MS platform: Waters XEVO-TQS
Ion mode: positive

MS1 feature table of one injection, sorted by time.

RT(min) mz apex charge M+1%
4.90 305.692 1.1e7 - -
4.92 356.393 1.3e7 - -
4.92 800.111 1.2e7 - -
4.92 460.159 1.1e7 - -
4.94 542.222 1.3e7 - -
4.94 402.163 1.2e7 - -
4.94 800.559 1.2e7 - -
4.94 402.419 1.1e7 - -
4.94 542.094 1.1e7 - -
4.96 542.478 1.4e7 - -
4.96 252.877 1.3e7 - -
4.96 542.286 1.2e7 - -
4.96 760.747 1.2e7 - -
4.99 516.106 1.3e7 - -
4.99 542.158 1.3e7 - -
4.99 516.426 1.2e7 - -
4.99 609.689 1.2e7 - -
5.01 161.777 1.2e7 - -
5.01 161.713 1.1e7 - -
5.03 162.161 1.3e7 - -
5.03 609.625 1.3e7 - -
5.03 516.618 1.2e7 - -
5.04 387.760 1.2e7 - -
5.04 800.239 1.2e7 - -
5.04 578.132 1.1e7 - -
5.06 800.943 1.2e7 - -
5.08 609.817 1.4e7 - -
5.10 359.146 1.5e7 - -
5.10 760.811 1.1e7 - -
5.12 799.215 1.6e7 - -
5.15 402.291 1.2e7 - -
5.15 800.495 1.1e7 - -
5.17 800.431 1.4e7 - -
5.17 542.542 1.2e7 - -
5.19 799.535 1.6e7 - -
5.19 542.414 1.2e7 - -
5.19 800.111 1.2e7 - -
5.20 460.223 1.1e7 - -
5.22 402.355 1.4e7 - -
5.22 760.811 1.1e7 - -
5.22 833.330 1.1e7 - -
5.24 833.138 1.2e7 - -
5.26 144.683 1.2e7 - -
5.27 683.362 1.3e7 - -
5.27 358.249 1.1e7 - -
5.29 162.033 1.4e7 - -
5.29 610.137 1.4e7 - -
5.29 357.161 1.1e7 - -
5.29 833.522 1.1e7 - -
5.29 445.821 1.1e7 - -
5.31 578.004 1.4e7 - -
5.31 577.940 1.1e7 - -
5.33 252.621 1.2e7 - -
5.34 686.435 1.1e7 - -
5.36 800.559 1.1e7 - -
5.36 800.367 1.1e7 - -
5.38 402.163 1.2e7 - -
5.40 686.371 1.3e7 - -
5.40 305.692 1.1e7 - -
5.42 533.965 1.2e7 - -
5.43 799.791 1.5e7 - -
5.43 799.855 1.3e7 - -
5.43 402.099 1.2e7 - -
5.43 162.225 1.2e7 - -
5.43 534.477 1.1e7 - -
5.43 621.978 1.0e7 - -
5.45 799.663 1.6e7 - -
5.45 161.777 1.3e7 - -
5.45 161.713 1.3e7 - -
5.47 401.971 1.2e7 - -
5.49 761.131 1.1e7 - -
5.49 800.303 1.1e7 - -
5.50 799.279 1.6e7 - -
5.50 799.407 1.5e7 - -
5.50 578.004 1.3e7 - -
5.50 578.324 1.1e7 - -
5.52 799.599 1.4e7 - -
5.52 578.196 1.2e7 - -
5.52 800.751 1.0e7 - -
5.54 179.382 1.5e7 - -
5.54 534.157 1.3e7 - -
5.54 268.498 1.3e7 - -
5.54 445.885 1.3e7 - -
5.54 833.394 1.1e7 - -
5.56 356.393 1.4e7 - -
5.56 534.413 1.3e7 - -
5.56 542.478 1.1e7 - -
5.59 578.260 1.3e7 - -
5.59 800.111 1.1e7 - -
5.61 609.753 1.4e7 - -
5.61 799.983 1.3e7 - -
5.61 833.202 1.2e7 - -
5.63 252.493 1.2e7 - -
5.64 445.949 1.2e7 - -
5.66 833.138 1.4e7 - -
5.66 402.035 1.3e7 - -
5.66 145.131 1.3e7 - -
5.66 542.222 1.3e7 - -
5.66 490.181 1.2e7 - -
5.66 516.106 1.0e7 - -
5.68 799.343 1.6e7 - -
5.68 533.901 1.3e7 - -
5.68 357.161 1.2e7 - -
5.71 831.538 1.4e7 - -
5.71 490.245 1.3e7 - -
5.73 161.777 1.3e7 - -
5.73 610.201 1.2e7 - -
5.73 490.309 1.1e7 - -
5.75 609.689 1.2e7 - -
5.77 179.382 1.5e7 - -
5.77 534.157 1.4e7 - -
5.82 609.881 1.5e7 - -
5.82 542.350 1.4e7 - -
5.82 799.919 1.4e7 - -
5.82 622.170 1.4e7 - -
5.82 490.117 1.1e7 - -
5.84 610.073 1.4e7 - -
5.84 609.625 1.2e7 - -
5.84 250.445 1.1e7 - -
5.86 800.047 1.4e7 - -
5.86 144.747 1.2e7 - -
5.89 610.137 1.4e7 - -
5.89 622.042 1.2e7 - -
5.91 162.225 1.3e7 - -
5.93 268.498 1.3e7 - -
5.94 577.876 1.2e7 - -
5.98 240.522 1.4e7 - -
5.98 799.919 1.3e7 - -
6.01 578.260 1.3e7 - -
6.01 446.013 1.3e7 - -
6.01 542.286 1.3e7 - -
6.01 402.163 1.3e7 - -
6.03 490.245 1.4e7 - -
6.03 533.837 1.3e7 - -
6.05 144.939 1.3e7 - -
6.07 402.291 1.3e7 - -
6.09 144.747 1.3e7 - -
6.09 622.298 1.3e7 - -
6.09 610.073 1.3e7 - -
6.10 832.754 1.6e7 - -
6.10 459.903 1.2e7 - -
6.10 609.689 1.1e7 - -
6.12 832.818 1.6e7 - -
6.12 833.074 1.4e7 - -
6.12 800.111 1.2e7 - -
6.14 832.946 1.6e7 - -
6.14 358.249 1.5e7 - -
6.14 761.131 1.4e7 - -
6.14 833.202 1.4e7 - -
6.14 833.266 1.2e7 - -
6.14 445.821 1.2e7 - -
6.14 145.131 1.2e7 - -
6.14 446.077 1.1e7 - -
6.14 490.309 1.1e7 - -
6.16 578.324 1.5e7 - -
6.16 445.949 1.4e7 - -
6.16 578.388 1.2e7 - -
6.16 578.260 1.2e7 - -
6.17 144.875 1.3e7 - -
6.17 761.259 1.3e7 - -
6.17 144.811 1.1e7 - -
6.19 799.535 1.3e7 - -
6.21 798.383 1.5e7 - -
6.23 610.201 1.3e7 - -
6.23 666.016 1.1e7 - -
6.24 832.690 1.5e7 - -
6.24 833.330 1.3e7 - -
6.24 402.099 1.2e7 - -
6.26 833.138 1.4e7 - -
6.28 798.319 1.3e7 - -
6.28 622.106 1.2e7 - -
6.30 490.053 1.3e7 - -
6.31 622.170 1.5e7 - -
6.31 533.965 1.5e7 - -
6.31 799.727 1.4e7 - -
6.33 161.777 1.4e7 - -
6.33 833.394 1.4e7 - -
6.33 402.163 1.3e7 - -
6.33 799.791 1.1e7 - -
6.35 686.307 1.5e7 - -
6.35 446.013 1.4e7 - -
6.35 622.042 1.3e7 - -
6.37 750.890 1.5e7 - -
6.37 402.227 1.4e7 - -
6.37 515.978 1.4e7 - -
6.37 401.971 1.3e7 - -
6.37 750.826 1.3e7 - -
6.39 799.471 1.5e7 - -
6.39 402.035 1.3e7 - -
6.40 356.457 1.4e7 - -
6.40 761.195 1.3e7 - -
6.40 446.077 1.1e7 - -
6.42 832.882 1.5e7 - -
6.42 402.355 1.4e7 - -
6.42 621.978 1.3e7 - -
6.44 162.225 1.3e7 - -
6.46 683.362 1.4e7 - -
6.47 362.730 1.5e7 - -
6.47 831.538 1.5e7 - -
6.49 761.067 1.5e7 - -
